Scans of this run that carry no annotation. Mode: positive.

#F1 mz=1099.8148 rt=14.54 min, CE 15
ProductMz & Int. \\
1099.8020 & 100 \\
1099.8188 & 41 \\
1071.3890 & 24 \\
1011.0469 & 23 \\
1042.2012 & 20 \\
1096.3760 & 18 \\
1081.9611 & 17 \\
1048.5850 & 16 \\
1097.2076 & 13 \\
1090.2655 & 13 \\
1094.9124 & 12 \\
1098.1091 & 12 \\
1069.4585 & 12 \\
1090.8795 & 12 \\
1074.1183 & 11 \\

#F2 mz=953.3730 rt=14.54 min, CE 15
ProductMz & Int. \\
953.3679 & 100 \\
824.9973 & 38 \\
129.1027 & 30 \\
942.2444 & 29 \\
941.8322 & 29 \\
946.8976 & 27 \\
717.4274 & 25 \\
824.4957 & 25 \\
773.9706 & 20 \\
941.0287 & 20 \\
944.0354 & 18 \\
940.5103 & 17 \\
950.9574 & 17 \\
950.5168 & 17 \\
932.9980 & 17 \\
942.1473 & 17 \\
774.4742 & 16 \\
950.9023 & 16 \\
926.7836 & 16 \\
927.8085 & 16 \\
86.0966 & 15 \\

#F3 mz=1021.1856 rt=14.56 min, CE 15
ProductMz & Int. \\
1021.1823 & 100 \\
1018.7709 & 38 \\
1019.1199 & 38 \\
973.1735 & 30 \\
1018.0955 & 28 \\
1000.9725 & 27 \\
972.5056 & 26 \\
1013.2533 & 25 \\
1000.5809 & 24 \\
1019.3207 & 23 \\
717.4355 & 23 \\
977.7645 & 23 \\
825.0051 & 22 \\
998.1915 & 22 \\
129.1020 & 22 \\
1001.8406 & 21 \\
1010.8683 & 21 \\
824.9849 & 21 \\
1009.8258 & 20 \\
890.0180 & 20 \\
1017.8713 & 20 \\
1007.4589 & 19 \\
1013.2250 & 19 \\

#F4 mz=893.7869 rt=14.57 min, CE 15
ProductMz & Int. \\
891.9093 & 100 \\
129.1023 & 95 \\
824.9996 & 76 \\
893.7866 & 73 \\
717.4291 & 57 \\
84.0811 & 51 \\
891.5862 & 50 \\
892.1428 & 49 \\
888.1487 & 49 \\
136.0762 & 48 \\
824.4980 & 45 \\
887.1037 & 44 \\
890.5084 & 44 \\
891.7126 & 42 \\
833.7441 & 42 \\
717.9385 & 41 \\
890.6581 & 40 \\
883.1528 & 38 \\
86.0969 & 38 \\
881.7086 & 37 \\
120.0814 & 37 \\
884.4639 & 36 \\
868.5029 & 36 \\
631.9084 & 34 \\
890.3526 & 33 \\

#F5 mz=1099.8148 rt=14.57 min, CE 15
ProductMz & Int. \\
1099.8107 & 100 \\
1097.8829 & 12 \\
1050.6099 & 10 \\
1098.2692 & 9 \\
1096.0836 & 8 \\
1009.2929 & 7 \\
1097.7101 & 7 \\
1092.2268 & 7 \\
1097.4725 & 6 \\
605.0364 & 6 \\
1086.5876 & 6 \\
1048.5895 & 6 \\
941.0417 & 5 \\
1087.0754 & 5 \\
1095.2354 & 5 \\
1095.3660 & 5 \\
1094.5439 & 5 \\
1092.6711 & 5 \\
1060.9115 & 5 \\
1061.8429 & 5 \\
1041.7906 & 5 \\

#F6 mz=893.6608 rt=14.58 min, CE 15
ProductMz & Int. \\
717.4321 & 100 \\
129.1029 & 90 \\
825.0024 & 85 \\
889.2799 & 76 \\
824.4968 & 76 \\
84.0810 & 72 \\
717.9329 & 72 \\
874.8034 & 67 \\
809.3395 & 64 \\
120.0813 & 60 \\
781.6023 & 58 \\
188.1028 & 57 \\
881.7029 & 56 \\
841.9938 & 51 \\
881.6687 & 50 \\
792.3682 & 49 \\
890.4244 & 48 \\
821.5907 & 47 \\
145.1218 & 47 \\
826.6683 & 46 \\
885.8871 & 43 \\
892.0348 & 43 \\
797.7836 & 41 \\
841.8793 & 40 \\
141.1636 & 38 \\
812.2319 & 38 \\
879.5130 & 37 \\
62.8936 & 37 \\

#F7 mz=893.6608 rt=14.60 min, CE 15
ProductMz & Int. \\
129.1030 & 100 \\
824.4991 & 70 \\
891.4091 & 66 \\
891.7762 & 62 \\
824.9955 & 62 \\
891.1649 & 59 \\
120.0813 & 59 \\
70.0658 & 55 \\
892.0493 & 54 \\
885.2947 & 52 \\
717.4236 & 51 \\
892.1077 & 51 \\
865.6804 & 51 \\
717.9366 & 49 \\
86.0964 & 49 \\
803.6545 & 47 \\
862.4118 & 47 \\
84.0806 & 45 \\
717.4415 & 44 \\
825.5067 & 41 \\
891.0364 & 41 \\
838.9664 & 39 \\
889.0306 & 39 \\
880.6762 & 38 \\
136.0762 & 38 \\
890.0118 & 37 \\
187.1440 & 36 \\

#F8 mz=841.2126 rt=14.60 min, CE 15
ProductMz & Int. \\
717.4321 & 100 \\
129.1024 & 88 \\
824.9990 & 74 \\
717.9297 & 60 \\
86.0966 & 60 \\
830.3129 & 57 \\
631.4071 & 55 \\
120.0813 & 54 \\
84.0813 & 52 \\
824.5035 & 47 \\
838.4644 & 41 \\
838.2171 & 40 \\
838.5660 & 40 \\
84.0457 & 38 \\
839.4958 & 37 \\
839.6136 & 36 \\
342.1299 & 36 \\
838.9538 & 35 \\
136.0755 & 33 \\
829.6902 & 33 \\
814.1367 & 32 \\
802.3953 & 31 \\
833.9719 & 29 \\
187.1435 & 29 \\
838.6293 & 29 \\
824.4870 & 29 \\
718.4399 & 29 \\
825.4986 & 28 \\

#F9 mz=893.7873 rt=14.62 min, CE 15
ProductMz & Int. \\
824.4970 & 100 \\
129.1022 & 92 \\
860.7205 & 80 \\
873.6770 & 78 \\
717.4333 & 77 \\
95.8934 & 77 \\
836.7917 & 76 \\
854.0552 & 68 \\
825.0035 & 67 \\
879.2623 & 64 \\
84.0814 & 63 \\
631.4079 & 62 \\
876.5995 & 59 \\
884.2219 & 58 \\
216.0957 & 58 \\
890.8517 & 57 \\
816.1653 & 52 \\
815.8862 & 51 \\
876.1226 & 50 \\
86.0978 & 49 \\
889.0563 & 49 \\
744.9658 & 48 \\
791.7143 & 47 \\
847.7087 & 43 \\
756.4899 & 39 \\
840.7509 & 39 \\
803.0793 & 38 \\
74.0662 & 38 \\

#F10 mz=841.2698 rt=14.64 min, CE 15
ProductMz & Int. \\
824.4986 & 100 \\
129.1030 & 97 \\
717.4290 & 87 \\
825.0019 & 85 \\
774.4739 & 79 \\
815.5042 & 79 \\
574.8658 & 68 \\
839.3947 & 67 \\
84.0807 & 66 \\
699.7274 & 65 \\
717.9306 & 64 \\
120.0812 & 62 \\
829.1420 & 61 \\
831.3126 & 58 \\
839.3605 & 57 \\
825.5064 & 56 \\
86.0967 & 55 \\
836.4816 & 48 \\
839.0250 & 46 \\
830.4275 & 46 \\
718.4290 & 45 \\
832.4442 & 44 \\
775.8124 & 42 \\
696.5474 & 42 \\
631.4072 & 40 \\
84.0432 & 40 \\
593.6759 & 40 \\
835.4047 & 39 \\

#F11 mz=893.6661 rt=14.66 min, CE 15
ProductMz & Int. \\
889.6962 & 100 \\
129.1023 & 99 \\
823.3345 & 97 \\
813.0853 & 95 \\
817.1261 & 94 \\
861.3202 & 92 \\
873.0615 & 86 \\
804.1926 & 81 \\
786.4761 & 79 \\
824.9998 & 77 \\
828.7816 & 72 \\
884.9020 & 71 \\
86.0962 & 64 \\
858.6619 & 63 \\
850.0640 & 62 \\
717.9307 & 61 \\
868.3058 & 61 \\
812.1616 & 61 \\
773.9747 & 59 \\
275.7164 & 57 \\
786.8329 & 57 \\
806.5030 & 57 \\
850.9266 & 56 \\
888.9271 & 55 \\
794.6432 & 54 \\
890.8953 & 54 \\
881.9027 & 52 \\
810.4826 & 51 \\

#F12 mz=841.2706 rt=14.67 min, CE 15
ProductMz & Int. \\
129.1027 & 100 \\
839.3003 & 91 \\
824.9982 & 87 \\
717.4311 & 84 \\
824.4551 & 72 \\
84.0816 & 65 \\
120.0815 & 64 \\
824.4942 & 63 \\
841.2674 & 63 \\
835.1076 & 60 \\
699.3952 & 54 \\
819.5485 & 53 \\
839.3168 & 48 \\
342.1283 & 47 \\
833.4208 & 47 \\
717.9346 & 46 \\
136.0755 & 46 \\
631.4045 & 45 \\
129.0570 & 44 \\
679.2291 & 43 \\
823.3195 & 42 \\
835.6064 & 41 \\
775.0435 & 41 \\
792.5599 & 41 \\
839.0541 & 41 \\
829.7457 & 40 \\
823.9000 & 39 \\
789.3056 & 39 \\

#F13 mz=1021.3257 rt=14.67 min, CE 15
ProductMz & Int. \\
1021.3239 & 100 \\
1019.7509 & 32 \\
998.5345 & 16 \\
962.3463 & 15 \\
995.3746 & 13 \\
824.4960 & 13 \\
999.7742 & 12 \\
1016.6276 & 12 \\
993.9011 & 12 \\
940.5397 & 11 \\
994.5026 & 10 \\
129.1028 & 9 \\
1018.1429 & 9 \\
942.2642 & 9 \\
932.2406 & 9 \\
955.5403 & 8 \\
1019.6707 & 8 \\
976.9824 & 8 \\
1010.7661 & 8 \\
1009.7840 & 8 \\
952.0396 & 8 \\
825.0042 & 8 \\
1019.1102 & 7 \\

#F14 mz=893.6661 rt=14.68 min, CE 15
ProductMz & Int. \\
883.0925 & 100 \\
824.4971 & 91 \\
129.1029 & 85 \\
882.0868 & 80 \\
849.8080 & 72 \\
717.9313 & 72 \\
891.8907 & 69 \\
876.4703 & 67 \\
891.7546 & 65 \\
891.5849 & 64 \\
870.9587 & 60 \\
774.4785 & 59 \\
120.0809 & 55 \\
782.0974 & 55 \\
84.0815 & 54 \\
892.0330 & 52 \\
883.9431 & 49 \\
879.9558 & 49 \\
848.1306 & 47 \\
717.4272 & 46 \\
873.9133 & 44 \\
890.9785 & 44 \\
86.0963 & 43 \\
849.0032 & 42 \\
890.6968 & 39 \\
872.5160 & 38 \\
884.8535 & 38 \\
889.3815 & 38 \\

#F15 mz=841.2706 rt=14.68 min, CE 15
ProductMz & Int. \\
717.4345 & 100 \\
84.0815 & 87 \\
835.9525 & 86 \\
129.1015 & 77 \\
86.0974 & 70 \\
837.4766 & 69 \\
120.0813 & 67 \\
825.0954 & 64 \\
830.9846 & 63 \\
645.6687 & 59 \\
726.0206 & 56 \\
824.7814 & 55 \\
825.0016 & 55 \\
839.1472 & 54 \\
699.3983 & 51 \\
802.6737 & 47 \\
777.3870 & 47 \\
837.4396 & 46 \\
74.0603 & 46 \\
839.4062 & 44 \\
761.9186 & 42 \\
819.6299 & 41 \\
665.7146 & 40 \\
825.6990 & 40 \\
836.6892 & 39 \\
839.6296 & 39 \\
716.7400 & 38 \\
817.9430 & 38 \\

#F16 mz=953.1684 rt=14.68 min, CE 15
ProductMz & Int. \\
941.9929 & 100 \\
918.6276 & 95 \\
129.1031 & 87 \\
950.8646 & 81 \\
865.6428 & 78 \\
947.3736 & 76 \\
824.9930 & 76 \\
941.8483 & 71 \\
901.6984 & 69 \\
951.3565 & 69 \\
949.9491 & 66 \\
717.4337 & 66 \\
942.4907 & 65 \\
947.8966 & 64 \\
891.0963 & 64 \\
946.5826 & 64 \\
84.0819 & 63 \\
926.6349 & 63 \\
941.5266 & 62 \\
826.0641 & 60 \\
950.3602 & 58 \\
824.4966 & 55 \\
933.0484 & 55 \\
928.0280 & 54 \\
913.5504 & 54 \\
834.5834 & 53 \\
946.2971 & 52 \\
951.0371 & 52 \\

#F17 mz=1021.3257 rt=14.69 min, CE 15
ProductMz & Int. \\
1021.3214 & 100 \\
824.5009 & 24 \\
1019.5370 & 21 \\
677.0033 & 20 \\
935.3812 & 20 \\
1018.5418 & 20 \\
1018.6235 & 18 \\
1016.2520 & 18 \\
994.2975 & 16 \\
1008.9508 & 15 \\
717.9389 & 15 \\
1013.7709 & 15 \\
1019.0898 & 15 \\
890.0173 & 14 \\
996.8585 & 14 \\
999.9725 & 14 \\
1003.1335 & 14 \\
1002.6987 & 13 \\
1019.2519 & 12 \\
1018.5683 & 12 \\
1004.3744 & 12 \\

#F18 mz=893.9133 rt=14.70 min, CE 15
ProductMz & Int. \\
878.2574 & 100 \\
766.0610 & 92 \\
840.8967 & 92 \\
891.0032 & 90 \\
870.8456 & 85 \\
891.3621 & 78 \\
129.1013 & 78 \\
841.3251 & 77 \\
819.5883 & 74 \\
777.7220 & 74 \\
853.3200 & 73 \\
181.0627 & 70 \\
891.6597 & 62 \\
883.1401 & 61 \\
840.4771 & 60 \\
869.5253 & 60 \\
748.6970 & 59 \\
829.5840 & 59 \\
815.9721 & 57 \\
816.0864 & 56 \\
825.4950 & 53 \\
882.2085 & 51 \\
857.2066 & 50 \\
794.5397 & 50 \\
891.3454 & 48 \\
795.2999 & 47 \\
717.9349 & 46 \\
699.3969 & 46 \\

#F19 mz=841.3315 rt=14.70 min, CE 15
ProductMz & Int. \\
823.7774 & 100 \\
832.2977 & 77 \\
84.0814 & 72 \\
129.1029 & 70 \\
812.9295 & 69 \\
839.6483 & 68 \\
830.2650 & 63 \\
821.3055 & 61 \\
823.4286 & 61 \\
699.0565 & 58 \\
816.9498 & 58 \\
838.3943 & 57 \\
666.0435 & 56 \\
682.1774 & 55 \\
120.0807 & 55 \\
824.4909 & 55 \\
699.3965 & 52 \\
807.8565 & 52 \\
835.5193 & 48 \\
667.0443 & 45 \\
816.8282 & 45 \\
779.6947 & 43 \\
647.6760 & 41 \\
717.4355 & 41 \\
831.1710 & 41 \\
779.5788 & 40 \\
839.3763 & 40 \\
801.2367 & 40 \\

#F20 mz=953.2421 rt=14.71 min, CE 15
ProductMz & Int. \\
953.2315 & 100 \\
933.2892 & 48 \\
824.4999 & 45 \\
927.2565 & 42 \\
941.7745 & 41 \\
941.2241 & 39 \\
950.5679 & 38 \\
951.7108 & 33 \\
950.6440 & 33 \\
941.8815 & 32 \\
936.3264 & 31 \\
945.0717 & 29 \\
950.3066 & 28 \\
935.3020 & 27 \\
860.8381 & 26 \\
129.1031 & 26 \\
943.8683 & 26 \\
945.8235 & 26 \\
948.4266 & 24 \\
825.0016 & 24 \\
950.2181 & 24 \\
808.5858 & 24 \\
927.8374 & 23 \\
936.6094 & 23 \\
84.0812 & 23 \\
951.3621 & 23 \\

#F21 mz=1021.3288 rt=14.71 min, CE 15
ProductMz & Int. \\
1021.3206 & 100 \\
1009.4675 & 85 \\
930.6401 & 58 \\
1005.5226 & 53 \\
964.4266 & 52 \\
991.8146 & 51 \\
1018.6877 & 45 \\
833.9077 & 44 \\
1007.2211 & 41 \\
976.9730 & 40 \\
1004.3768 & 39 \\
1007.6800 & 38 \\
1011.6183 & 36 \\
825.0014 & 35 \\
873.3790 & 35 \\
1007.1489 & 35 \\
891.7305 & 34 \\
1014.1979 & 33 \\
1018.9731 & 33 \\
1007.7973 & 33 \\
1009.2552 & 32 \\
998.0615 & 32 \\
867.8375 & 31 \\
1008.2133 & 30 \\
1012.4288 & 30 \\
882.3829 & 30 \\

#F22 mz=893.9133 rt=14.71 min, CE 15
ProductMz & Int. \\
892.1778 & 100 \\
817.4164 & 69 \\
891.7230 & 60 \\
890.7127 & 54 \\
889.1406 & 53 \\
816.9941 & 50 \\
891.2161 & 48 \\
886.6586 & 47 \\
818.4341 & 46 \\
892.1484 & 45 \\
864.9794 & 45 \\
891.3365 & 42 \\
717.9363 & 41 \\
883.4026 & 41 \\
84.0819 & 41 \\
865.3962 & 41 \\
880.7154 & 40 \\
883.0927 & 38 \\
699.3962 & 38 \\
884.2122 & 37 \\
843.0737 & 36 \\
891.6002 & 35 \\
761.4546 & 33 \\
876.3793 & 33 \\
872.4520 & 32 \\
342.1309 & 32 \\
892.0977 & 32 \\
878.7765 & 32 \\

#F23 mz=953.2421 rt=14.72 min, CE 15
ProductMz & Int. \\
946.0624 & 100 \\
944.9163 & 83 \\
767.9786 & 72 \\
949.2319 & 71 \\
953.2519 & 68 \\
948.1193 & 67 \\
931.9373 & 58 \\
950.6501 & 55 \\
824.5026 & 55 \\
899.5601 & 55 \\
924.1306 & 55 \\
774.4714 & 46 \\
949.8789 & 46 \\
717.9420 & 45 \\
930.1004 & 45 \\
921.4644 & 44 \\
604.5645 & 43 \\
912.8495 & 42 \\
950.6776 & 42 \\
920.3726 & 41 \\
903.3316 & 40 \\
936.4167 & 40 \\
951.5283 & 39 \\
853.6791 & 39 \\
892.4747 & 38 \\
949.7606 & 38 \\
86.0962 & 36 \\
895.2474 & 36 \\

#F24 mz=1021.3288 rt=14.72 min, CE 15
ProductMz & Int. \\
1021.3256 & 100 \\
1014.4094 & 80 \\
1019.1134 & 77 \\
1019.4205 & 69 \\
1007.5214 & 69 \\
969.4549 & 59 \\
992.1144 & 58 \\
863.3151 & 55 \\
996.6418 & 54 \\
120.0795 & 53 \\
129.1029 & 50 \\
998.0130 & 47 \\
1008.1587 & 44 \\
1011.4213 & 42 \\
1005.1557 & 42 \\
1014.2307 & 41 \\
953.7103 & 41 \\
996.2917 & 41 \\
1009.1755 & 40 \\
1004.6937 & 39 \\
1005.8190 & 39 \\

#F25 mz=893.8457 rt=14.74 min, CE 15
ProductMz & Int. \\
842.3160 & 100 \\
887.0714 & 64 \\
869.5386 & 52 \\
840.8562 & 52 \\
860.2805 & 50 \\
879.4803 & 40 \\
850.0444 & 39 \\
807.5935 & 38 \\
888.4051 & 38 \\
816.5639 & 37 \\
867.2404 & 37 \\
856.0626 & 36 \\
841.3898 & 36 \\
865.8935 & 34 \\
866.4933 & 33 \\
780.2565 & 32 \\
885.4499 & 32 \\
875.5340 & 31 \\
289.8400 & 31 \\
759.0055 & 30 \\
857.8203 & 28 \\
884.8976 & 28 \\
883.8054 & 28 \\
845.7935 & 27 \\
885.2853 & 26 \\
882.0226 & 26 \\
893.8380 & 25 \\
794.7175 & 25 \\

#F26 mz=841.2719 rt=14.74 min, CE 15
ProductMz & Int. \\
827.0922 & 100 \\
730.5130 & 68 \\
822.5037 & 66 \\
838.2634 & 57 \\
833.4363 & 56 \\
84.0806 & 50 \\
801.0900 & 48 \\
543.9927 & 48 \\
824.4975 & 48 \\
574.8620 & 46 \\
832.2616 & 41 \\
129.1027 & 41 \\
797.7280 & 40 \\
136.0753 & 40 \\
799.0001 & 40 \\
825.0060 & 37 \\
815.7143 & 36 \\
836.8489 & 36 \\
824.8272 & 36 \\
836.3843 & 34 \\
710.1940 & 34 \\
120.0830 & 33 \\
826.1754 & 33 \\
836.3080 & 33 \\
822.1158 & 32 \\
693.3873 & 30 \\
782.9154 & 30 \\
699.0615 & 29 \\

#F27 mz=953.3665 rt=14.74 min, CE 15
ProductMz & Int. \\
953.3626 & 100 \\
942.0370 & 82 \\
944.8703 & 67 \\
951.0475 & 67 \\
937.8370 & 66 \\
147.0876 & 62 \\
951.7139 & 58 \\
834.4822 & 55 \\
935.1259 & 49 \\
950.2463 & 46 \\
951.5874 & 44 \\
854.7510 & 43 \\
943.3581 & 42 \\
932.8618 & 40 \\
824.5021 & 38 \\
913.7114 & 36 \\
941.5160 & 34 \\
644.6995 & 34 \\
948.3030 & 32 \\
834.9117 & 31 \\
942.1705 & 31 \\
166.8888 & 31 \\
938.5154 & 29 \\
937.6672 & 29 \\
921.7189 & 29 \\
933.2487 & 29 \\
895.9390 & 29 \\
943.3715 & 27 \\

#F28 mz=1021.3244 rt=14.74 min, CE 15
ProductMz & Int. \\
1021.3318 & 100 \\
1007.5981 & 79 \\
1005.5436 & 55 \\
1011.3882 & 42 \\
925.2073 & 41 \\
1008.1382 & 40 \\
264.0620 & 39 \\
1008.8878 & 35 \\
1019.3078 & 33 \\
1018.4659 & 32 \\
1007.4725 & 32 \\
1009.6595 & 31 \\
1014.4566 & 30 \\
824.9990 & 29 \\
1002.8675 & 28 \\
1018.7217 & 27 \\
1015.1683 & 26 \\
1011.6955 & 25 \\
923.3578 & 25 \\
957.9613 & 24 \\
1017.8503 & 24 \\
717.4359 & 23 \\
890.0154 & 23 \\
809.7983 & 23 \\
880.6572 & 22 \\

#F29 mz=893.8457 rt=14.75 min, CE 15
ProductMz & Int. \\
891.3340 & 100 \\
893.8549 & 98 \\
879.3359 & 87 \\
869.8873 & 86 \\
889.7144 & 84 \\
801.6796 & 81 \\
890.4260 & 74 \\
893.8389 & 74 \\
890.5042 & 70 \\
761.5979 & 67 \\
574.8630 & 65 \\
881.8923 & 65 \\
717.4356 & 60 \\
873.9740 & 59 \\
880.6959 & 59 \\
845.6062 & 54 \\
892.2856 & 53 \\
847.2347 & 51 \\
129.1017 & 49 \\
843.8589 & 46 \\
825.0010 & 42 \\
778.4254 & 41 \\
757.8057 & 39 \\
825.8777 & 39 \\
718.2426 & 39 \\
820.4553 & 37 \\
891.7504 & 35 \\
879.5705 & 35 \\

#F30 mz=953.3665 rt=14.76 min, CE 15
ProductMz & Int. \\
397.9990 & 100 \\
938.2025 & 76 \\
869.8778 & 76 \\
951.4355 & 68 \\
922.8288 & 65 \\
942.0431 & 63 \\
950.0048 & 58 \\
912.7936 & 58 \\
945.4047 & 57 \\
943.2101 & 57 \\
935.9035 & 51 \\
939.8906 & 50 \\
947.5450 & 47 \\
940.9581 & 47 \\
947.3363 & 47 \\
851.9953 & 45 \\
951.3655 & 44 \\
824.4927 & 43 \\
944.6647 & 40 \\
865.7831 & 39 \\
774.3751 & 35 \\
890.7192 & 35 \\
941.3652 & 35 \\
953.3664 & 33 \\
86.0968 & 31 \\
835.6950 & 30 \\
932.4811 & 30 \\
796.1670 & 29 \\

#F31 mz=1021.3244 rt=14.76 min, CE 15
ProductMz & Int. \\
1018.6101 & 100 \\
129.1027 & 98 \\
1006.7600 & 96 \\
997.3564 & 84 \\
993.9100 & 80 \\
1010.7499 & 74 \\
953.6336 & 72 \\
1007.1536 & 66 \\
999.7296 & 63 \\
811.3416 & 61 \\
974.7248 & 60 \\
953.7145 & 57 \\
631.4078 & 57 \\
1014.3546 & 56 \\
998.0563 & 54 \\
1019.0627 & 51 \\
753.1856 & 51 \\
993.6502 & 49 \\
998.0830 & 45 \\
955.9233 & 45 \\
937.0053 & 44 \\
1006.4339 & 44 \\
795.0264 & 42 \\
732.4022 & 41 \\
825.0012 & 41 \\
1008.2570 & 41 \\
893.8371 & 40 \\
971.4776 & 40 \\

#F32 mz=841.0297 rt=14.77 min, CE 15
ProductMz & Int. \\
816.8956 & 100 \\
660.2453 & 81 \\
835.7433 & 80 \\
218.9285 & 79 \\
749.6503 & 76 \\
793.0228 & 56 \\
808.2654 & 52 \\
819.4666 & 50 \\
827.2778 & 49 \\
717.9305 & 49 \\
823.5468 & 46 \\
802.6802 & 45 \\
778.4498 & 45 \\
834.0042 & 42 \\
829.6470 & 40 \\
816.0673 & 40 \\
784.4500 & 39 \\
809.1144 & 39 \\
96.0481 & 39 \\
780.5068 & 38 \\
830.0499 & 38 \\
830.4482 & 38 \\
831.7908 & 38 \\
627.6973 & 36 \\
791.6221 & 36 \\
822.7866 & 36 \\
828.0836 & 35 \\
833.0435 & 35 \\

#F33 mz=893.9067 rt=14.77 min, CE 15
ProductMz & Int. \\
884.8620 & 100 \\
887.9559 & 98 \\
888.4291 & 72 \\
857.5466 & 64 \\
84.0800 & 63 \\
890.5143 & 62 \\
873.0562 & 60 \\
868.1054 & 53 \\
878.1190 & 53 \\
852.8254 & 51 \\
717.9409 & 48 \\
859.3160 & 46 \\
687.4005 & 44 \\
70.0651 & 43 \\
632.9124 & 42 \\
862.5914 & 41 \\
665.3887 & 41 \\
824.9938 & 40 \\
880.1883 & 39 \\
613.0233 & 38 \\
825.2653 & 38 \\
825.9860 & 38 \\
717.4301 & 37 \\
861.0317 & 36 \\
862.1143 & 36 \\
827.3121 & 36 \\
684.9631 & 35 \\
112.0423 & 34 \\

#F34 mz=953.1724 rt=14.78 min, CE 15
ProductMz & Int. \\
941.0951 & 100 \\
946.6771 & 98 \\
949.1855 & 97 \\
880.6893 & 93 \\
851.3695 & 91 \\
927.8234 & 88 \\
947.8633 & 72 \\
248.2586 & 69 \\
825.0045 & 67 \\
950.2310 & 66 \\
890.0146 & 61 \\
833.7367 & 50 \\
713.1309 & 49 \\
940.0553 & 45 \\
949.0322 & 45 \\
935.0639 & 44 \\
937.9688 & 42 \\
950.2633 & 39 \\
947.4928 & 37 \\
904.6844 & 34 \\
921.0107 & 34 \\
824.4919 & 33 \\
825.4244 & 33 \\
631.9057 & 30 \\
742.4234 & 30 \\
932.6547 & 30 \\
747.8583 & 28 \\
727.6588 & 28 \\

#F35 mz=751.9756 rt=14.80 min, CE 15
ProductMz & Int. \\
717.9359 & 100 \\
84.0816 & 87 \\
120.0819 & 86 \\
530.7738 & 77 \\
667.3680 & 77 \\
549.9966 & 74 \\
147.0578 & 68 \\
735.1520 & 67 \\
86.0952 & 66 \\
632.4310 & 60 \\
277.1737 & 56 \\
670.8400 & 55 \\
517.0319 & 52 \\
489.2190 & 50 \\
725.0622 & 49 \\
611.7844 & 48 \\
288.1834 & 47 \\
520.0491 & 46 \\
371.2104 & 44 \\
743.3560 & 44 \\
652.9289 & 43 \\
151.8652 & 42 \\
352.1934 & 42 \\
665.3883 & 42 \\
665.7051 & 41 \\
733.9200 & 41 \\
621.3672 & 40 \\
95.0866 & 39 \\

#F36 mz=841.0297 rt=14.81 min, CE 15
ProductMz & Int. \\
756.0554 & 100 \\
129.1026 & 82 \\
835.7982 & 81 \\
525.3426 & 74 \\
771.9840 & 70 \\
734.4907 & 53 \\
636.8757 & 49 \\
549.0662 & 48 \\
717.4309 & 48 \\
693.3920 & 46 \\
824.4990 & 45 \\
833.0272 & 42 \\
752.1555 & 40 \\
598.3005 & 39 \\
688.0505 & 39 \\
771.0823 & 37 \\
245.1270 & 37 \\
435.6977 & 36 \\
717.9417 & 36 \\
456.2264 & 35 \\
796.4648 & 35 \\
569.9156 & 32 \\
768.2770 & 32 \\
783.4410 & 32 \\
816.5104 & 32 \\
774.4628 & 31 \\
420.1957 & 31 \\
670.1439 & 31 \\

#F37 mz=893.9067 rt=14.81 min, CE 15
ProductMz & Int. \\
647.7402 & 100 \\
887.3940 & 93 \\
665.3819 & 77 \\
104.0534 & 63 \\
841.8076 & 60 \\
707.3932 & 55 \\
747.4203 & 53 \\
129.1022 & 51 \\
174.0572 & 45 \\
773.5308 & 44 \\
810.0974 & 44 \\
187.1452 & 43 \\
720.1064 & 43 \\
86.0947 & 41 \\
717.4286 & 41 \\
164.1058 & 41 \\
824.9926 & 41 \\
890.5099 & 40 \\
141.1036 & 39 \\
157.1360 & 39 \\
435.1724 & 39 \\
641.2779 & 39 \\
183.1474 & 38 \\
831.1104 & 37 \\
841.2181 & 37 \\
125.0698 & 36 \\
737.8505 & 36 \\
847.1234 & 36 \\

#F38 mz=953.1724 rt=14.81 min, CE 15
ProductMz & Int. \\
571.0825 & 100 \\
888.4312 & 94 \\
882.0265 & 86 \\
593.6786 & 83 \\
129.1037 & 81 \\
699.7159 & 70 \\
631.6935 & 69 \\
86.0963 & 64 \\
764.8748 & 57 \\
846.3398 & 57 \\
898.4332 & 55 \\
703.7206 & 53 \\
151.0905 & 52 \\
616.0066 & 51 \\
825.0061 & 50 \\
717.4402 & 49 \\
729.3334 & 49 \\
809.1470 & 48 \\
879.4576 & 48 \\
284.1378 & 47 \\
556.3035 & 47 \\
707.8487 & 47 \\
808.3662 & 47 \\
430.1823 & 46 \\
621.8204 & 46 \\
762.0985 & 46 \\
804.9439 & 46 \\
342.1287 & 44 \\

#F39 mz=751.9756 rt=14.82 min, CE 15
ProductMz & Int. \\
610.2101 & 100 \\
129.1025 & 86 \\
98.0254 & 84 \\
595.1281 & 79 \\
664.0253 & 79 \\
549.9990 & 77 \\
574.2244 & 77 \\
555.3116 & 73 \\
229.1151 & 63 \\
663.3972 & 63 \\
554.2946 & 60 \\
431.8518 & 58 \\
746.8561 & 57 \\
566.3416 & 56 \\
654.8368 & 56 \\
691.0446 & 55 \\
118.9628 & 54 \\
484.3729 & 53 \\
609.7353 & 53 \\
187.1406 & 50 \\
469.1790 & 50 \\
361.2558 & 48 \\
442.1868 & 48 \\
477.2805 & 48 \\
511.3185 & 48 \\
551.0073 & 48 \\
217.0985 & 47 \\
257.1974 & 47 \\

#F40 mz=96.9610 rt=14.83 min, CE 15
ProductMz & Int. \\
77.5104 & 100 \\
74.4397 & 56 \\
53.5069 & 47 \\
72.2014 & 47 \\
73.8340 & 46 \\
78.3540 & 39 \\
78.8593 & 39 \\
65.3750 & 37 \\
77.7705 & 37 \\
57.5884 & 34 \\
83.8401 & 22 \\
57.0720 & 22 \\
63.6085 & 19 \\
69.0630 & 19 \\
57.3167 & 19 \\
95.2529 & 16 \\
54.2158 & 14 \\
88.9230 & 11 \\

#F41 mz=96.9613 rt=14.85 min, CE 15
ProductMz & Int. \\
50.4698 & 100 \\
75.7185 & 26 \\
69.3858 & 24 \\
78.4117 & 22 \\
89.3329 & 16 \\
68.5881 & 10 \\
68.5458 & 9 \\
82.1715 & 8 \\
55.5954 & 8 \\
69.4669 & 8 \\
60.1402 & 7 \\
75.4606 & 7 \\
84.5187 & 6 \\

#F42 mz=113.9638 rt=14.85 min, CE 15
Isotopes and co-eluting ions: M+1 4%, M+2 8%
ProductMz & Int. \\
110.8871 & 100 \\

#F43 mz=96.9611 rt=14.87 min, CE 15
ProductMz & Int. \\
72.2248 & 100 \\
50.6298 & 65 \\
55.4556 & 54 \\
78.6712 & 50 \\
86.5101 & 21 \\
80.3191 & 21 \\
80.2169 & 18 \\
51.5946 & 14 \\
57.9003 & 12 \\
57.9351 & 12 \\
52.1267 & 11 \\
85.7157 & 11 \\
51.9115 & 10 \\
65.3903 & 10 \\

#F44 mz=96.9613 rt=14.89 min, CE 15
ProductMz & Int. \\
84.9192 & 100 \\
50.9702 & 70 \\
89.0004 & 24 \\
87.0223 & 21 \\
71.9567 & 21 \\
82.0291 & 16 \\

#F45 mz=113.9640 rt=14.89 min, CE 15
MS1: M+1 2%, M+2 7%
ProductMz & Int. \\
53.4911 & 100 \\
76.4848 & 74 \\
108.0340 & 41 \\
83.6005 & 28 \\

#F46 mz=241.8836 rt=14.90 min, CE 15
ProductMz & Int. \\
125.0698 & 100 \\
94.0659 & 71 \\
139.8627 & 55 \\
221.8401 & 52 \\
156.8834 & 43 \\
115.9643 & 40 \\
129.9729 & 40 \\
201.0836 & 40 \\
173.8581 & 38 \\
173.0242 & 34 \\
130.9322 & 31 \\
166.0810 & 31 \\
142.8693 & 31 \\

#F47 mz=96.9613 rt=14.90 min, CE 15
ProductMz & Int. \\
62.3787 & 100 \\

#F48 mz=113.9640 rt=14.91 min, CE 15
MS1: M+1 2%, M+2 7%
ProductMz & Int. \\
109.1150 & 100 \\
85.8878 & 41 \\
61.4320 & 22 \\

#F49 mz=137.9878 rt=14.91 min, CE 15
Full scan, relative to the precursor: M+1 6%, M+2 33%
ProductMz & Int. \\
96.9612 & 100 \\

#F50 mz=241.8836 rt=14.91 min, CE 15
ProductMz & Int. \\
226.8875 & 100 \\
142.9085 & 61 \\
140.8735 & 43 \\
162.8772 & 26 \\
146.0938 & 19 \\
132.0567 & 18 \\
174.8970 & 16 \\
155.8568 & 15 \\
73.9389 & 15 \\

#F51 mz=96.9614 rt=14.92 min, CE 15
ProductMz & Int. \\
93.8997 & 100 \\
80.8843 & 95 \\
83.9087 & 52 \\
78.8846 & 29 \\
92.0647 & 22 \\

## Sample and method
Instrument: Waters SYNAPT G2-S
